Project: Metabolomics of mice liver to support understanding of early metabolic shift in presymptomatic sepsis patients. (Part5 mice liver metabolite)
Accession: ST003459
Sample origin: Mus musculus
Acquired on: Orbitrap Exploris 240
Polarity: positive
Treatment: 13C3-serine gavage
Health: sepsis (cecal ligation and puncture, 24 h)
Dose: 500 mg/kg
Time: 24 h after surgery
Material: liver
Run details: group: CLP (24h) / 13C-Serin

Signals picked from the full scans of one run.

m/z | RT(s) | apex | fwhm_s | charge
786.863 | 551 | 3.3e5 | 3 | -
790.974 | 551 | 3.1e5 | 8 | -
837.209 | 551 | 2.6e5 | 6 | -
484.384 | 551 | 2.3e5 | 7 | -
746.563 | 552 | 1.8e6 | 15 | -
834.040 | 552 | 9.9e5 | 8 | -
945.241 | 552 | 5.5e5 | 12 | -
308.279 | 552 | 5.4e5 | 8 | -
709.685 | 552 | 4.6e5 | 7 | -
427.267 | 552 | 4.5e5 | 5 | -
326.378 | 552 | 3.5e5 | 3 | -
87.077 | 552 | 2.8e5 | 48 | -
748.718 | 552 | 2.7e5 | 7 | -
787.815 | 553 | 1.5e6 | 12 | -
291.253 | 553 | 1.2e6 | 6 | 1
787.760 | 553 | 9.5e5 | 10 | -
746.352 | 553 | 8.2e5 | 12 | -
675.415 | 553 | 7.4e5 | 4 | -
886.101 | 553 | 7.0e5 | 8 | -
711.930 | 553 | 6.7e5 | 5 | -
709.085 | 553 | 6.7e5 | 12 | -
886.164 | 553 | 6.5e5 | 8 | 2
789.369 | 553 | 5.4e5 | 12 | -
335.279 | 553 | 5.2e5 | 8 | -
352.306 | 553 | 5.0e5 | 8 | -
790.422 | 553 | 4.1e5 | 7 | 2
709.635 | 553 | 4.0e5 | 10 | -
749.401 | 553 | 3.8e5 | 18 | -
440.358 | 553 | 3.6e5 | 7 | -
396.332 | 553 | 3.6e5 | 6 | -
255.232 | 553 | 3.4e5 | 11 | -
787.034 | 553 | 3.3e5 | 6 | -
745.084 | 553 | 2.8e5 | 10 | -
793.642 | 553 | 2.6e5 | 5 | -
787.982 | 553 | 1.9e6 | 12 | -
709.285 | 553 | 1.6e6 | 14 | -
834.392 | 553 | 1.4e6 | 13 | 1
273.185 | 553 | 1.4e6 | 4 | -
709.385 | 553 | 1.2e6 | 9 | -
746.405 | 553 | 1.2e6 | 12 | -
834.097 | 553 | 1.1e6 | 8 | -
709.534 | 553 | 9.0e5 | 6 | -
788.316 | 553 | 6.6e5 | 14 | -
945.309 | 553 | 6.3e5 | 8 | -
746.932 | 553 | 5.5e5 | 14 | 1
746.985 | 553 | 4.5e5 | 10 | -
784.090 | 553 | 4.4e5 | 5 | -
830.037 | 553 | 3.8e5 | 8 | -
835.216 | 553 | 3.1e5 | 10 | -
835.864 | 553 | 3.1e5 | 7 | -
837.622 | 553 | 2.6e5 | 12 | -
787.871 | 554 | 2.0e6 | 13 | -
834.275 | 554 | 1.9e6 | 5 | -
746.457 | 554 | 1.6e6 | 12 | -
788.205 | 554 | 1.3e6 | 10 | 1
709.185 | 554 | 1.3e6 | 5 | 1
710.284 | 554 | 1.2e6 | 4 | -
886.416 | 554 | 1.0e6 | 8 | -
886.290 | 554 | 9.3e5 | 8 | -
742.824 | 554 | 8.8e5 | 6 | -
834.510 | 554 | 8.6e5 | 10 | 1
746.879 | 554 | 8.3e5 | 6 | 1
749.452 | 554 | 7.8e5 | 7 | -
742.876 | 554 | 7.6e5 | 5 | -
675.653 | 554 | 7.2e5 | 8 | -
789.092 | 554 | 6.6e5 | 7 | -
747.562 | 554 | 6.3e5 | 6 | -
750.609 | 554 | 6.2e5 | 7 | -
749.559 | 554 | 6.0e5 | 7 | -
835.626 | 554 | 6.0e5 | 10 | -
829.980 | 554 | 5.8e5 | 3 | -
675.510 | 554 | 5.6e5 | 9 | -
749.612 | 554 | 5.5e5 | 7 | -
830.213 | 554 | 5.1e5 | 7 | -
834.628 | 554 | 5.1e5 | 9 | -
886.726 | 554 | 4.8e5 | 5 | -
705.733 | 554 | 4.2e5 | 7 | -
742.771 | 554 | 4.0e5 | 9 | -
945.176 | 554 | 3.8e5 | 11 | 3
743.033 | 554 | 3.5e5 | 4 | -
889.788 | 554 | 3.4e5 | 5 | -
675.364 | 554 | 3.3e5 | 10 | -
887.853 | 554 | 2.8e5 | 12 | -
746.668 | 554 | 1.8e6 | 12 | -
788.149 | 554 | 1.8e6 | 10 | 1
709.436 | 554 | 1.5e6 | 6 | -
746.773 | 554 | 1.3e6 | 7 | 1
394.280 | 554 | 1.2e6 | 5 | -
709.485 | 554 | 1.1e6 | 10 | 1
886.478 | 554 | 1.0e6 | 8 | -
886.541 | 554 | 9.1e5 | 6 | 1
675.748 | 554 | 8.2e5 | 5 | -
791.144 | 554 | 7.0e5 | 4 | -
945.376 | 554 | 6.4e5 | 8 | -
886.602 | 554 | 5.1e5 | 12 | -
835.338 | 554 | 4.5e5 | 5 | -
784.037 | 554 | 4.0e5 | 6 | -
793.312 | 554 | 3.1e5 | 3 | -
791.311 | 554 | 2.8e5 | 10 | -
709.334 | 555 | 2.0e6 | 4 | -
746.721 | 555 | 1.9e6 | 10 | 1
709.235 | 555 | 1.7e6 | 6 | 1
711.980 | 555 | 7.9e5 | 4 | -
675.557 | 555 | 7.6e5 | 3 | -
675.604 | 555 | 6.8e5 | 8 | -
710.584 | 555 | 6.1e5 | 10 | -
837.563 | 555 | 5.7e5 | 7 | -
705.683 | 555 | 5.5e5 | 5 | -
318.244 | 555 | 5.1e5 | 3 | -
887.668 | 555 | 5.0e5 | 10 | -
835.683 | 555 | 4.7e5 | 7 | -
712.029 | 555 | 4.7e5 | 7 | -
323.200 | 555 | 4.3e5 | 3 | -
415.210 | 555 | 3.7e5 | 5 | -
840.266 | 555 | 3.6e5 | 5 | -
945.643 | 555 | 3.4e5 | 12 | -
790.758 | 555 | 2.5e5 | 8 | -
292.248 | 556 | 1.4e6 | 4 | -
487.231 | 556 | 1.2e6 | 4 | -
788.260 | 556 | 1.0e6 | 10 | 1
783.979 | 556 | 1.0e6 | 5 | -
886.353 | 556 | 9.5e5 | 10 | -
834.568 | 556 | 8.5e5 | 9 | 1
675.700 | 556 | 8.1e5 | 9 | -
363.311 | 556 | 6.1e5 | 3 | -
945.442 | 556 | 5.9e5 | 12 | -
783.924 | 556 | 5.6e5 | 15 | -
789.314 | 556 | 5.6e5 | 10 | -
710.385 | 556 | 5.4e5 | 10 | -
675.462 | 556 | 5.3e5 | 14 | -
109.101 | 556 | 5.0e5 | 6 | -
788.371 | 556 | 5.0e5 | 8 | -
742.982 | 556 | 4.8e5 | 7 | -
95.086 | 556 | 4.6e5 | 4 | -
747.979 | 556 | 4.3e5 | 7 | -
834.686 | 556 | 4.2e5 | 11 | -
835.745 | 556 | 4.1e5 | 14 | -
887.917 | 556 | 3.6e5 | 7 | -
301.218 | 556 | 3.3e5 | 3 | -
750.558 | 556 | 3.3e5 | 5 | -
830.276 | 556 | 3.1e5 | 4 | -
834.333 | 556 | 1.8e6 | 9 | -
834.451 | 556 | 1.4e6 | 3 | 1
709.135 | 556 | 1.4e6 | 10 | 1
746.826 | 556 | 1.1e6 | 15 | 1
465.249 | 556 | 1.0e6 | 3 | -
886.229 | 556 | 1.0e6 | 9 | -
791.032 | 556 | 8.0e5 | 7 | -
790.979 | 556 | 7.1e5 | 3 | -
749.505 | 556 | 6.4e5 | 8 | -
747.613 | 556 | 6.2e5 | 9 | -
746.299 | 556 | 5.7e5 | 10 | -
710.434 | 556 | 5.6e5 | 14 | -
833.981 | 556 | 5.6e5 | 6 | -
746.245 | 556 | 5.4e5 | 9 | -
744.084 | 556 | 4.1e5 | 6 | -
789.483 | 556 | 3.9e5 | 11 | -
747.035 | 556 | 3.7e5 | 4 | -
837.330 | 556 | 3.7e5 | 4 | -
887.786 | 556 | 3.5e5 | 7 | -
714.280 | 556 | 2.6e5 | 7 | -
834.156 | 557 | 1.3e6 | 11 | 1
268.227 | 557 | 9.6e5 | 4 | -
191.179 | 557 | 9.5e5 | 4 | -
837.447 | 557 | 6.0e5 | 8 | -
621.304 | 557 | 4.8e5 | 3 | -
709.586 | 557 | 4.7e5 | 9 | -
945.576 | 557 | 4.6e5 | 9 | -
830.155 | 557 | 3.4e5 | 7 | -
745.454 | 558 | 4.8e5 | 10 | -
373.306 | 559 | 6.2e5 | 4 | -
784.091 | 559 | 2.7e5 | 8 | -
710.333 | 560 | 2.8e5 | 4 | -
787.150 | 560 | 2.4e5 | 3 | -
429.319 | 560 | 5.9e5 | 4 | -
531.258 | 560 | 5.1e5 | 3 | -
300.290 | 561 | 9.1e5 | 4 | 1
387.274 | 561 | 5.7e5 | 9 | -
282.279 | 561 | 5.2e5 | 4 | -
327.232 | 562 | 2.1e5 | 5 | -
741.959 | 562 | 2.7e5 | 6 | -
247.227 | 563 | 5.0e5 | 5 | -
570.283 | 563 | 3.2e5 | 3 | -
163.977 | 564 | 9.7e5 | 3 | -
267.268 | 564 | 2.3e5 | 12 | -
271.227 | 564 | 2.1e5 | 10 | -
199.180 | 564 | 2.1e5 | 28 | -
546.283 | 564 | 4.6e5 | 4 | 1
390.358 | 564 | 3.7e5 | 10 | -
422.311 | 565 | 1.8e6 | 5 | 1
548.346 | 565 | 1.6e6 | 4 | 1
405.285 | 565 | 8.2e5 | 5 | -
739.606 | 565 | 3.0e5 | 7 | 1
473.345 | 565 | 2.6e5 | 3 | -
271.190 | 566 | 4.2e5 | 4 | -
344.227 | 566 | 3.1e5 | 10 | -
293.173 | 566 | 2.5e5 | 3 | -
402.339 | 566 | 2.3e5 | 9 | -
397.271 | 566 | 1.1e6 | 11 | 1
697.432 | 566 | 4.6e5 | 5 | 2
719.446 | 566 | 2.7e5 | 7 | 2
364.227 | 566 | 2.1e5 | 4 | -
371.327 | 567 | 1.1e6 | 4 | 1
518.324 | 567 | 1.1e6 | 4 | 1
393.309 | 567 | 2.5e5 | 3 | -
675.419 | 568 | 7.0e5 | 5 | 2
615.455 | 568 | 2.4e5 | 17 | 2
592.373 | 568 | 1.2e6 | 4 | 1
653.406 | 568 | 8.0e5 | 9 | 2
631.393 | 569 | 1.1e6 | 7 | 2
609.380 | 570 | 1.5e6 | 5 | 2
587.366 | 571 | 1.7e6 | 8 | 2
258.243 | 571 | 9.5e5 | 6 | 1
556.442 | 571 | 1.4e6 | 3 | 1
636.399 | 571 | 1.1e6 | 4 | 1
616.462 | 571 | 2.6e5 | 5 | -
280.225 | 571 | 2.4e5 | 5 | -
565.353 | 572 | 1.8e6 | 9 | 2
107.070 | 572 | 9.6e5 | 5 | -
329.160 | 572 | 8.8e5 | 4 | -
572.437 | 572 | 2.5e5 | 3 | -
425.215 | 573 | 9.6e5 | 4 | 1
269.209 | 573 | 3.1e5 | 5 | -
528.411 | 573 | 2.7e5 | 3 | -
521.327 | 573 | 2.0e6 | 9 | 2
484.385 | 573 | 3.4e5 | 3 | -
291.253 | 574 | 1.1e6 | 4 | 1
680.425 | 574 | 8.5e5 | 4 | 1
494.324 | 574 | 7.0e5 | 4 | 1
600.468 | 574 | 6.4e5 | 4 | 1
308.279 | 574 | 4.5e5 | 4 | -
440.358 | 574 | 4.3e5 | 4 | -
396.332 | 574 | 4.1e5 | 4 | -
499.314 | 575 | 2.0e6 | 9 | 2
352.306 | 575 | 3.9e5 | 4 | -
335.279 | 575 | 3.8e5 | 4 | -
477.301 | 575 | 1.5e6 | 9 | 2
284.331 | 575 | 6.7e5 | 6 | 1
936.568 | 575 | 4.7e5 | 9 | 1
455.288 | 576 | 1.0e6 | 8 | 2
330.337 | 576 | 6.0e5 | 4 | -
724.452 | 576 | 4.4e5 | 4 | 1
644.495 | 576 | 2.3e5 | 3 | -
285.206 | 577 | 1.5e6 | 4 | 1
892.542 | 577 | 7.1e5 | 7 | 1
341.172 | 577 | 2.5e5 | 3 | -
848.516 | 577 | 1.0e6 | 8 | 1
485.811 | 577 | 6.9e5 | 5 | -
294.920 | 577 | 5.4e5 | 3 | -
433.274 | 577 | 3.7e5 | 8 | 2
503.822 | 577 | 3.3e5 | 6 | -
768.478 | 578 | 2.4e5 | 4 | -
320.243 | 578 | 2.2e5 | 6 | -
241.216 | 578 | 2.0e5 | 10 | -
804.489 | 579 | 1.3e6 | 9 | 1
422.311 | 579 | 1.2e6 | 5 | 1
405.285 | 579 | 8.3e5 | 5 | 1
375.290 | 579 | 4.4e5 | 4 | 2
760.463 | 580 | 1.2e6 | 9 | 1
309.204 | 581 | 2.0e6 | 7 | 1
217.143 | 581 | 1.6e6 | 4 | 1
203.128 | 581 | 1.4e6 | 4 | 1
716.437 | 581 | 1.2e6 | 9 | 1
185.117 | 581 | 9.4e5 | 5 | -
231.159 | 581 | 7.9e5 | 4 | -
318.264 | 581 | 6.2e5 | 7 | 1
540.332 | 581 | 3.5e5 | 10 | -
397.304 | 581 | 3.4e5 | 4 | -
593.442 | 581 | 3.0e5 | 18 | 2
227.164 | 581 | 2.2e5 | 10 | -
139.112 | 581 | 2.0e5 | 4 | -
672.411 | 581 | 1.1e6 | 9 | 1
485.811 | 583 | 8.2e5 | 3 | -
628.384 | 583 | 8.2e5 | 9 | 1
496.306 | 583 | 2.5e5 | 9 | -
69.070 | 583 | 2.0e6 | 26 | 1
325.178 | 583 | 2.6e5 | 7 | -
177.112 | 583 | 2.2e5 | 3 | -
584.358 | 584 | 5.3e5 | 9 | 1
372.347 | 584 | 3.6e5 | 4 | -
444.362 | 585 | 7.1e5 | 4 | 1
449.318 | 585 | 2.6e5 | 3 | -
394.329 | 585 | 2.4e5 | 3 | -
343.296 | 586 | 2.2e5 | 10 | -
406.120 | 588 | 2.1e5 | 4 | -
227.201 | 589 | 2.7e5 | 11 | -
214.216 | 591 | 2.5e5 | 3 | -
571.429 | 591 | 2.3e5 | 20 | -
87.083 | 592 | 3.6e5 | 13 | -
494.324 | 593 | 2.7e5 | 5 | -
343.332 | 594 | 7.4e5 | 4 | 1
362.269 | 595 | 2.5e5 | 3 | -
285.242 | 596 | 3.5e5 | 9 | -
412.379 | 596 | 2.7e5 | 4 | -
87.078 | 597 | 2.7e5 | 17 | -
594.336 | 597 | 2.5e5 | 3 | -
329.211 | 597 | 2.1e5 | 3 | -
735.244 | 598 | 3.6e5 | 5 | -
667.256 | 598 | 3.5e5 | 4 | -
606.295 | 598 | 2.1e5 | 3 | -
570.421 | 598 | 2.1e5 | 3 | -
463.131 | 598 | 1.7e6 | 4 | 1
371.101 | 598 | 5.0e5 | 3 | 1
480.157 | 598 | 4.6e5 | 4 | -
167.055 | 598 | 2.1e5 | 3 | -
297.082 | 599 | 3.9e5 | 4 | -
445.120 | 599 | 3.5e5 | 3 | -
223.064 | 599 | 3.2e5 | 3 | -
526.293 | 600 | 5.0e5 | 4 | -
203.086 | 600 | 4.7e5 | 5 | -
643.256 | 600 | 2.6e5 | 3 | -
184.073 | 601 | 2.6e5 | 6 | -
358.241 | 601 | 2.3e5 | 5 | -
687.244 | 602 | 7.3e5 | 4 | 1
711.244 | 602 | 6.3e5 | 4 | -
558.296 | 602 | 4.7e5 | 4 | -
620.263 | 602 | 4.6e5 | 4 | -
619.256 | 602 | 3.6e5 | 4 | -
130.086 | 602 | 3.1e5 | 5 | -
560.352 | 602 | 2.5e5 | 3 | -
615.262 | 602 | 2.4e5 | 3 | -
202.078 | 602 | 1.7e6 | 8 | 1
272.258 | 602 | 1.3e6 | 5 | 1
685.436 | 602 | 3.4e5 | 204 | -
549.415 | 602 | 2.5e5 | 15 | 2
610.309 | 602 | 2.1e5 | 3 | -
294.240 | 603 | 3.3e5 | 5 | -
353.230 | 603 | 3.1e5 | 9 | -
478.292 | 604 | 2.5e5 | 3 | -
485.811 | 604 | 1.8e6 | 3 | -
294.920 | 604 | 9.9e5 | 3 | -
503.822 | 604 | 9.0e5 | 3 | -
470.812 | 604 | 3.7e5 | 3 | -
507.793 | 604 | 2.0e5 | 5 | -
87.082 | 607 | 5.3e5 | 4 | -
228.232 | 609 | 1.0e6 | 4 | 1
87.077 | 609 | 2.1e5 | 7 | -
299.258 | 612 | 8.8e5 | 9 | 1
313.274 | 612 | 4.6e5 | 12 | -
261.242 | 615 | 5.4e5 | 5 | -
385.154 | 616 | 4.2e5 | 4 | 1
326.269 | 616 | 2.4e5 | 9 | -
363.172 | 617 | 7.9e5 | 4 | 1
194.115 | 617 | 4.6e5 | 6 | -
283.263 | 617 | 3.9e5 | 116 | -
325.235 | 618 | 3.4e5 | 4 | -
370.295 | 621 | 3.5e5 | 8 | 1
570.355 | 624 | 1.8e6 | 5 | 1
542.322 | 624 | 2.1e5 | 5 | -
471.236 | 626 | 4.2e5 | 5 | 1
444.299 | 626 | 3.1e5 | 4 | -
449.254 | 626 | 2.6e5 | 5 | -
364.342 | 627 | 5.0e5 | 5 | 1
371.101 | 627 | 4.5e5 | 5 | -
372.102 | 627 | 2.0e5 | 3 | -
485.811 | 629 | 1.1e6 | 3 | -
503.822 | 629 | 6.1e5 | 3 | -
471.795 | 629 | 3.1e5 | 3 | -
470.812 | 629 | 2.5e5 | 2 | -
228.232 | 630 | 4.5e5 | 5 | -
732.547 | 631 | 2.1e5 | 5 | -
87.084 | 633 | 2.2e5 | 8 | -
488.325 | 635 | 7.5e5 | 4 | 1
600.468 | 635 | 5.2e5 | 5 | -
408.368 | 635 | 5.2e5 | 5 | 1
515.262 | 635 | 2.7e5 | 4 | -
493.280 | 635 | 2.5e5 | 4 | -
379.238 | 635 | 5.1e5 | 5 | 1
241.216 | 635 | 2.2e5 | 6 | -
496.340 | 636 | 1.5e6 | 5 | 1
556.442 | 636 | 5.8e5 | 6 | 1
250.086 | 636 | 3.1e5 | 5 | -
512.416 | 637 | 5.8e5 | 7 | 1
503.822 | 638 | 1.2e6 | 2 | -
294.920 | 638 | 9.1e5 | 2 | -
172.133 | 638 | 8.3e5 | 6 | -
470.812 | 638 | 4.6e5 | 3 | -
320.279 | 638 | 3.9e5 | 5 | -
188.128 | 638 | 2.4e5 | 6 | -
173.117 | 638 | 2.4e5 | 7 | -
507.793 | 638 | 2.1e5 | 6 | -
194.115 | 639 | 6.7e5 | 6 | -
341.209 | 639 | 5.8e5 | 5 | 1
211.206 | 639 | 2.5e5 | 4 | -
452.395 | 642 | 6.2e5 | 5 | 1
532.351 | 642 | 5.9e5 | 5 | 1
727.450 | 642 | 2.2e5 | 5 | 2
688.521 | 643 | 3.3e5 | 5 | 1
705.437 | 643 | 3.1e5 | 6 | 2
683.424 | 645 | 4.0e5 | 5 | 2
485.811 | 645 | 1.1e6 | 3 | -
503.822 | 645 | 6.0e5 | 3 | -
644.494 | 645 | 4.6e5 | 6 | -
294.920 | 645 | 4.4e5 | 3 | -
661.411 | 646 | 5.5e5 | 5 | 2
570.356 | 647 | 8.3e5 | 5 | 1
368.425 | 647 | 3.3e5 | 64 | -
496.421 | 649 | 6.4e5 | 5 | 1
639.398 | 649 | 6.3e5 | 6 | 2
576.377 | 649 | 2.9e5 | 5 | 1
